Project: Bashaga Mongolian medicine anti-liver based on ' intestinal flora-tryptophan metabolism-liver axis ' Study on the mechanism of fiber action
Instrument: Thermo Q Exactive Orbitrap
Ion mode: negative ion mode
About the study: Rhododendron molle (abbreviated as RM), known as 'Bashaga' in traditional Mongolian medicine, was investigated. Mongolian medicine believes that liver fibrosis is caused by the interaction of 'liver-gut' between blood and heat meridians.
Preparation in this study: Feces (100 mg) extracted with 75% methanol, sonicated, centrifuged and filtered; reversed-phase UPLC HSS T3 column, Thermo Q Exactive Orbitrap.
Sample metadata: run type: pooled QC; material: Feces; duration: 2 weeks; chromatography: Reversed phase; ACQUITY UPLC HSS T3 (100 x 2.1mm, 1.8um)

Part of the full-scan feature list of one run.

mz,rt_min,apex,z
569.2785,3.81,1.9e5,-
136.8620,3.81,1.5e5,-
605.2984,3.81,1.4e5,-
459.2062,3.81,1.4e5,-
395.2442,3.81,1.4e5,-
438.2710,3.81,1.3e5,-
549.3077,3.81,1.3e5,-
541.2470,3.81,1.3e5,-
323.1246,3.81,1.2e5,-
545.2787,3.81,1.1e5,-
323.1866,3.81,1.1e5,-
325.1657,3.81,1.0e5,-
539.3587,3.81,1.0e5,-
519.2971,3.81,9.3e4,-
401.2007,3.81,7.9e4,-
399.2388,3.81,7.3e4,-
511.2915,3.81,5.9e4,-
162.8381,3.85,5.2e5,-
351.0846,3.85,4.8e5,-
479.3015,3.85,4.7e5,1
139.1118,3.85,4.6e5,-
353.2336,3.85,4.4e5,1
369.2284,3.85,3.6e5,-
371.2440,3.85,3.3e5,-
255.1601,3.85,3.2e5,-
523.3276,3.85,2.9e5,-
505.3177,3.85,2.8e5,-
379.2492,3.85,2.7e5,-
295.1551,3.85,2.6e5,-
393.2284,3.85,2.6e5,-
316.1351,3.85,2.5e5,-
309.1345,3.85,2.4e5,-
491.3022,3.85,2.3e5,-
183.1019,3.85,1.9e5,-
222.8295,3.85,1.9e5,-
368.2162,3.85,1.9e5,-
521.3118,3.85,1.7e5,-
209.1179,3.85,1.6e5,-
493.3173,3.85,1.6e5,-
436.2559,3.85,1.5e5,-
393.2648,3.85,1.4e5,-
445.2020,3.85,1.4e5,-
505.2812,3.85,1.2e5,-
238.1084,3.85,1.2e5,-
419.3128,3.85,1.1e5,-
465.2485,3.85,1.1e5,-
449.2544,3.85,1.1e5,-
467.2105,3.85,1.1e5,-
386.2274,3.85,1.1e5,-
519.3334,3.85,9.9e4,-
211.0970,3.85,9.7e4,-
374.2632,3.85,9.5e4,-
309.1708,3.85,9.0e4,-
391.2128,3.85,8.8e4,-
465.2858,3.85,8.7e4,-
337.2024,3.85,8.5e4,-
415.2340,3.85,8.5e4,-
371.1529,3.85,8.3e4,-
397.2597,3.85,7.9e4,-
114.9329,3.85,6.3e4,-
335.1865,3.85,6.0e4,-
269.1760,3.88,4.3e5,-
401.2544,3.88,4.1e5,-
413.2571,3.88,3.2e5,-
463.3067,3.88,3.0e5,1
607.3141,3.88,2.7e5,-
164.8352,3.88,1.9e5,-
411.2058,3.88,1.8e5,-
551.2688,3.88,1.5e5,-
466.3256,3.88,8.4e4,-
495.3334,3.88,8.2e4,-
122.8930,3.92,5.1e5,-
193.0863,3.92,4.2e5,-
410.1937,3.92,3.9e5,-
877.3661,3.92,3.3e5,-
611.3447,3.92,2.5e5,-
475.3067,3.92,2.1e5,-
201.8015,3.92,2.0e5,-
124.8900,3.92,1.7e5,-
239.0923,3.92,1.5e5,-
249.1130,3.92,1.4e5,-
503.3380,3.92,1.3e5,-
643.2392,3.92,1.1e5,-
159.8777,3.92,9.4e4,-
613.2278,3.92,8.3e4,-
487.2376,3.92,7.7e4,-
449.2912,3.92,7.0e4,-
353.1608,3.92,6.5e4,-
498.2899,3.96,3.2e5,1
213.1127,3.96,1.7e5,-
459.2519,4.03,1.0e5,-
240.0748,4.03,3.3e4,-
251.1287,4.06,4.6e5,-
514.2844,4.06,4.0e5,1
109.0395,4.06,1.3e5,-
583.2190,4.06,9.5e4,-
125.0344,4.06,8.2e4,-
111.0187,4.06,7.7e4,-
122.0348,4.06,7.4e4,-
445.3286,4.06,7.4e4,-
137.0346,4.06,4.9e4,-
395.2914,4.06,3.6e4,-
450.2577,4.06,2.6e4,-
341.1970,4.10,4.3e5,-
279.1601,4.10,4.3e5,-
425.3025,4.10,3.6e5,-
361.2861,4.10,3.4e5,-
473.3272,4.10,3.4e5,-
496.2740,4.10,3.1e5,1
403.2492,4.10,2.8e5,-
555.2995,4.10,2.7e5,-
293.1396,4.10,2.7e5,-
535.3278,4.10,2.6e5,1
523.3277,4.10,2.4e5,-
491.3018,4.10,2.1e5,-
433.2593,4.10,2.0e5,1
347.1510,4.10,1.9e5,-
477.2860,4.10,1.8e5,-
273.0768,4.10,1.7e5,-
435.2747,4.10,1.6e5,-
429.1944,4.10,1.5e5,-
501.2851,4.10,1.3e5,-
395.2439,4.10,1.3e5,-
267.1239,4.10,1.3e5,-
311.1864,4.10,1.2e5,-
467.2315,4.10,1.2e5,-
464.2193,4.10,1.2e5,-
569.2405,4.10,9.8e4,-
307.1553,4.10,8.9e4,-
449.2906,4.10,8.5e4,-
415.2347,4.10,8.1e4,-
399.2383,4.10,8.1e4,-
181.1226,4.10,8.0e4,-
539.2686,4.10,8.0e4,-
486.2249,4.10,7.8e4,-
388.2426,4.10,7.5e4,-
371.2074,4.10,7.3e4,-
417.2646,4.10,7.3e4,-
138.0186,4.10,6.4e4,-
401.2333,4.10,6.4e4,-
413.2183,4.10,5.9e4,-
504.3050,4.10,5.8e4,-
543.2633,4.10,5.6e4,-
441.2974,4.10,5.0e4,-
413.2547,4.10,4.3e4,-
221.0815,4.10,2.6e4,-
244.0435,4.14,4.2e5,-
553.3386,4.14,2.3e5,-
503.3381,4.14,1.7e5,-
225.1128,4.14,1.6e5,-
507.2053,4.14,1.3e5,-
283.1915,4.14,3.3e4,-
371.1533,4.17,4.5e4,-
352.8537,4.17,3.3e4,-
281.1756,4.17,3.3e4,-
186.8968,4.25,4.4e5,-
124.8900,4.25,2.9e5,-
269.0456,4.25,2.8e5,-
245.8946,4.25,2.7e5,-
355.2492,4.25,1.9e5,-
347.1864,4.25,1.8e5,-
503.2323,4.25,1.5e5,-
255.8221,4.25,1.3e5,-
497.3487,4.25,1.2e5,-
285.1708,4.25,1.2e5,-
801.3381,4.25,1.1e5,-
419.2803,4.25,1.0e5,-
211.0970,4.25,9.9e4,-
341.1028,4.25,9.5e4,-
240.9017,4.25,9.0e4,-
473.2546,4.25,8.6e4,-
353.1969,4.25,7.6e4,-
349.1683,4.25,4.6e4,-
171.0655,4.25,2.8e4,-
193.8148,4.28,5.0e5,-
132.8667,4.28,4.7e5,-
357.0617,4.28,4.4e5,-
174.9552,4.28,4.2e5,-
581.2786,4.28,3.9e5,1
164.8352,4.28,3.6e5,-
224.8031,4.28,3.6e5,-
375.1824,4.28,3.6e5,-
475.2680,4.28,3.5e5,1
415.1783,4.28,3.4e5,1
371.2439,4.28,3.2e5,1
170.8832,4.28,3.0e5,-
569.3151,4.28,3.0e5,1
513.3437,4.28,3.0e5,1
183.1382,4.28,2.8e5,-
134.8638,4.28,2.6e5,-
485.2908,4.28,2.6e5,-
226.8008,4.28,2.4e5,-
517.3170,4.28,2.3e5,1
351.2176,4.28,2.3e5,1
463.3068,4.28,2.2e5,-
473.2908,4.28,2.0e5,1
176.8360,4.28,2.0e5,-
191.8543,4.28,1.9e5,-
253.1443,4.28,1.9e5,-
377.2000,4.28,1.8e5,-
